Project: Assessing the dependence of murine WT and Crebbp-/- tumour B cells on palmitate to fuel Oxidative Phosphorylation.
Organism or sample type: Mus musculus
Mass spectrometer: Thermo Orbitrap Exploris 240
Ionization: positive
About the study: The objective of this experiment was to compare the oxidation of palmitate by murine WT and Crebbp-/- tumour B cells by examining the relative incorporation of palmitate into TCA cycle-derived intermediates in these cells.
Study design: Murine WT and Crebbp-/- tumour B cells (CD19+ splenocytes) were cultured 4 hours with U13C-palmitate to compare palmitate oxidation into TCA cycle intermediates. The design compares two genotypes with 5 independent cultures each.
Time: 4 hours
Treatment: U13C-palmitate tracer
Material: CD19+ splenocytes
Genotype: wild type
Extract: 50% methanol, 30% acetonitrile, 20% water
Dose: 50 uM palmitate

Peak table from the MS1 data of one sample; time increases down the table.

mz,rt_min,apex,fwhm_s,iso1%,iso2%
198.112,1.57,1.6e5,12,-,-
225.123,1.57,1.5e5,6,-,-
188.128,1.57,1.4e5,6,-,-
226.107,1.57,1.2e5,10,-,-
217.107,1.57,1.1e5,13,-,-
505.222,1.59,9.4e5,4,-,-
422.185,1.59,8.9e5,4,-,-
506.206,1.59,6.1e5,4,-,-
260.186,1.59,5.9e5,4,-,-
380.174,1.59,5.7e5,4,-,-
195.122,1.59,4.9e5,5,-,-
438.179,1.59,4.6e5,4,-,-
304.212,1.59,3.2e5,4,-,-
336.148,1.59,3.0e5,6,-,-
410.184,1.59,2.6e5,4,-,-
312.144,1.59,2.5e5,5,-,-
785.320,1.59,2.1e5,3,-,-
312.239,1.59,1.8e5,4,-,-
299.160,1.59,1.7e5,18,-,-
224.128,1.59,1.7e5,18,-,-
523.232,1.59,1.7e5,7,-,-
521.217,1.59,1.6e5,12,-,-
266.206,1.59,1.6e5,4,-,-
586.321,1.59,1.5e5,6,-,-
360.319,1.59,1.3e5,6,-,-
452.285,1.59,1.2e5,6,-,-
110.065,1.61,7.1e5,5,-,-
280.121,1.61,6.9e5,7,16,-
213.123,1.61,6.3e5,22,17,-
385.197,1.61,5.8e5,6,-,-
579.278,1.61,3.2e5,10,-,-
396.169,1.61,2.8e5,5,-,-
381.298,1.61,2.7e5,12,-,-
330.155,1.61,2.7e5,6,-,-
168.069,1.61,2.7e5,18,-,-
151.097,1.61,2.5e5,9,-,-
198.124,1.61,2.5e5,6,-,-
524.216,1.61,2.3e5,6,-,-
281.150,1.61,1.8e5,6,-,-
142.086,1.61,1.4e5,10,-,-
554.734,1.61,1.3e5,11,-,-
188.092,1.61,1.1e5,10,-,-
200.128,1.61,1.0e5,14,-,-
240.123,1.61,9.7e4,8,-,-
202.107,1.61,9.5e4,15,-,-
212.085,1.62,5.6e5,6,-,-
518.275,1.62,5.5e5,8,31,-
186.113,1.62,3.4e5,12,-,-
615.262,1.62,3.1e5,9,-,-
246.134,1.62,2.8e5,9,-,-
353.266,1.62,2.6e5,9,-,-
212.106,1.62,2.5e5,6,-,-
210.112,1.62,2.4e5,16,-,-
160.097,1.62,2.4e5,20,-,-
326.160,1.62,1.9e5,6,-,-
659.288,1.62,1.6e5,6,-,-
129.066,1.62,1.5e5,6,-,-
533.222,1.62,1.4e5,6,-,-
208.133,1.62,1.3e5,31,-,-
261.160,1.62,1.3e5,10,-,-
169.097,1.62,1.3e5,4,-,-
249.123,1.62,1.2e5,11,-,-
245.113,1.62,1.2e5,4,-,-
391.190,1.62,1.1e5,9,-,-
158.081,1.62,1.0e5,8,-,-
212.088,1.64,8.9e5,7,-,-
246.170,1.64,3.3e5,7,-,-
216.066,1.64,3.2e5,21,-,-
384.213,1.64,1.6e5,7,-,-
157.097,1.64,1.3e5,19,-,-
312.168,1.64,1.0e5,11,-,-
232.137,1.64,8.2e4,15,-,-
291.640,1.65,2.6e5,14,-,-
187.108,1.65,2.5e5,19,-,-
251.054,1.65,1.5e5,22,-,-
120.066,1.67,2.4e5,24,-,-
193.095,1.67,2.2e5,11,-,-
113.071,1.67,2.1e5,24,-,-
613.246,1.67,1.4e5,10,-,-
229.118,1.67,1.4e5,12,-,-
447.691,1.67,1.4e5,14,-,-
616.265,1.67,1.1e5,9,-,-
128.071,1.67,1.0e5,19,-,-
149.023,1.67,7.8e4,21,-,-
538.163,1.67,7.7e4,6,-,-
72.081,1.67,7.6e4,14,-,-
126.055,1.67,6.2e4,7,-,-
84.621,1.67,5.5e4,6,-,-
867.341,1.68,3.9e5,17,-,-
86.060,1.68,3.7e5,26,-,-
126.103,1.68,2.0e5,21,-,-
439.211,1.68,1.9e5,13,-,-
796.621,1.68,1.8e5,11,-,-
220.133,1.68,1.1e5,23,-,-
235.077,1.68,1.1e5,20,-,-
492.238,1.68,1.0e5,10,-,-
564.355,1.68,9.5e4,19,-,-
657.753,1.68,8.6e4,13,-,-
426.182,1.68,7.8e4,18,-,-
92.071,1.68,7.0e4,21,-,-
